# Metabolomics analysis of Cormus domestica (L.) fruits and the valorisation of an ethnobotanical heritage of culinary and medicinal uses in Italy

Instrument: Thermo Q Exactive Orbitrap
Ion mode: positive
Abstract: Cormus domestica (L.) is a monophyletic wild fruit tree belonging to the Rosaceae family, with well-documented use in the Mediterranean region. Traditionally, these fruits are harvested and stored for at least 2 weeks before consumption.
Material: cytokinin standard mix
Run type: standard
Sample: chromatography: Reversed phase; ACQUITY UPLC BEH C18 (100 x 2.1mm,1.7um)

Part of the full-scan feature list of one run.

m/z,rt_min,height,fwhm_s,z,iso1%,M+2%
134.9963,5.58,5.9e6,4,-,-,-
134.9963,5.65,6.4e6,5,-,-,-
141.9585,5.67,2.9e6,12,-,-,-
229.1409,5.68,7.3e6,11,1,10,-
134.9964,5.74,6.2e6,4,-,-,-
134.9964,5.76,5.9e6,3,-,-,-
173.9848,5.76,3.1e6,16,1,4,-
195.0990,5.76,3.1e6,9,1,10,-
116.9858,5.78,2.5e7,18,-,-,-
141.9585,5.79,2.7e6,3,-,-,-
141.9585,5.82,3.0e6,14,-,-,-
273.1671,5.85,4.0e6,8,1,13,-
163.1327,5.85,4.8e6,9,1,10,-
173.9848,5.86,3.2e6,4,1,4,-
185.1148,5.88,1.9e7,9,1,9,-
116.9858,5.92,2.5e7,3,-,-,-
257.1358,5.93,3.1e6,6,1,12,-
223.1305,5.94,1.7e7,12,-,-,-
151.1116,5.94,3.9e6,11,-,-,-
172.2058,5.95,6.0e6,5,1,12,-
107.0855,5.95,4.9e6,13,1,10,-
169.1222,5.95,4.1e6,15,-,-,-
123.1167,5.96,1.3e7,12,1,10,-
134.9963,5.97,6.2e6,2,-,-,-
149.0121,5.98,2.4e7,87,-,-,-
116.9858,5.99,2.6e7,6,-,-,-
134.9963,6.00,6.3e6,2,-,-,-
242.2840,6.00,3.8e6,3,1,17,-
116.9858,6.03,2.8e7,14,-,-,-
134.9964,6.04,6.2e6,2,-,-,-
134.9964,6.14,6.1e6,9,-,-,-
257.1358,6.21,6.6e6,3,1,12,-
235.1303,6.21,2.9e6,4,1,14,-
211.0939,6.23,5.2e6,5,1,10,-
141.9585,6.25,3.2e6,13,-,-,-
116.9858,6.30,2.8e7,5,-,-,-
134.9964,6.31,6.2e6,10,-,-,-
217.1198,6.33,5.3e6,5,1,13,-
177.1272,6.33,5.1e6,5,1,14,-
191.1429,6.33,3.2e6,5,1,14,-
159.1167,6.33,5.1e6,5,1,13,-
235.0939,6.33,3.4e6,3,1,13,-
141.9585,6.34,2.9e6,6,-,-,-
141.9585,6.40,2.9e6,2,-,-,-
125.9861,6.43,2.6e6,3,-,-,-
211.0939,6.47,2.8e6,4,1,10,-
134.9964,6.48,6.7e6,8,-,-,-
125.9861,6.50,2.8e6,3,-,-,-
116.9858,6.52,3.0e7,12,-,-,-
141.9585,6.56,3.1e6,11,-,-,-
116.9858,6.61,3.0e7,6,-,-,-
299.1101,6.65,3.5e6,3,1,14,-
125.9862,6.65,3.0e6,6,-,-,-
149.0121,6.66,2.8e7,44,-,-,-
116.9858,6.69,3.1e7,4,-,-,-
134.9964,6.71,6.5e6,15,-,-,-
116.9858,6.76,3.1e7,2,-,-,-
207.1354,6.78,2.9e6,3,1,10,-
116.9858,6.79,3.0e7,1,-,-,-
367.1362,6.81,4.8e6,3,1,16,-
195.0990,6.82,3.5e6,4,1,10,-
116.9858,6.82,3.2e7,3,-,-,-
116.9858,6.86,3.2e7,1,-,-,-
134.9964,6.88,6.4e6,17,-,-,-
116.9858,6.90,3.2e7,3,-,-,-
125.9862,6.90,3.4e6,14,-,-,-
116.9858,6.92,3.3e7,6,-,-,-
125.9862,6.96,3.4e6,3,-,-,-
125.9861,7.01,3.7e6,5,-,-,-
173.9848,7.02,4.3e6,70,-,-,-
87.0440,7.02,1.1e7,1,-,-,-
116.9859,7.03,3.4e7,2,-,-,-
205.1435,7.04,6.6e7,3,1,11,1
87.0440,7.04,3.0e7,3,1,4,-
222.1700,7.04,1.7e7,3,1,10,-
289.0958,7.04,3.3e6,3,1,14,-
227.1252,7.05,3.6e8,3,1,11,1
243.0992,7.05,5.2e6,3,1,10,7
250.2012,7.05,1.1e7,4,1,14,-
244.2059,7.16,4.9e6,3,1,18,-
214.0894,7.17,2.6e6,6,1,11,-
116.9858,7.17,3.3e7,2,-,-,-
279.1566,7.21,2.7e6,3,1,14,-
225.1096,7.23,1.3e7,3,1,10,-
203.1276,7.23,3.3e6,3,1,10,-
149.0121,7.24,3.3e7,31,-,-,-
217.1433,7.24,5.6e6,3,1,11,-
116.9858,7.28,3.4e7,1,-,-,-
134.9963,7.29,6.7e6,44,-,-,-
241.1408,7.32,4.4e6,4,1,13,-
209.1146,7.32,3.3e6,6,-,-,-
116.9858,7.39,3.5e7,2,-,-,-
213.1460,7.45,4.9e7,3,1,11,-
191.1640,7.45,5.8e6,3,1,11,-
116.9858,7.46,3.6e7,3,-,-,-
251.1252,7.47,2.7e6,4,1,14,-
116.9858,7.48,3.5e7,2,-,-,-
116.9858,7.51,3.6e7,2,-,-,-
241.1408,7.56,2.6e6,4,1,12,-
245.0785,7.58,1.3e7,3,1,12,-
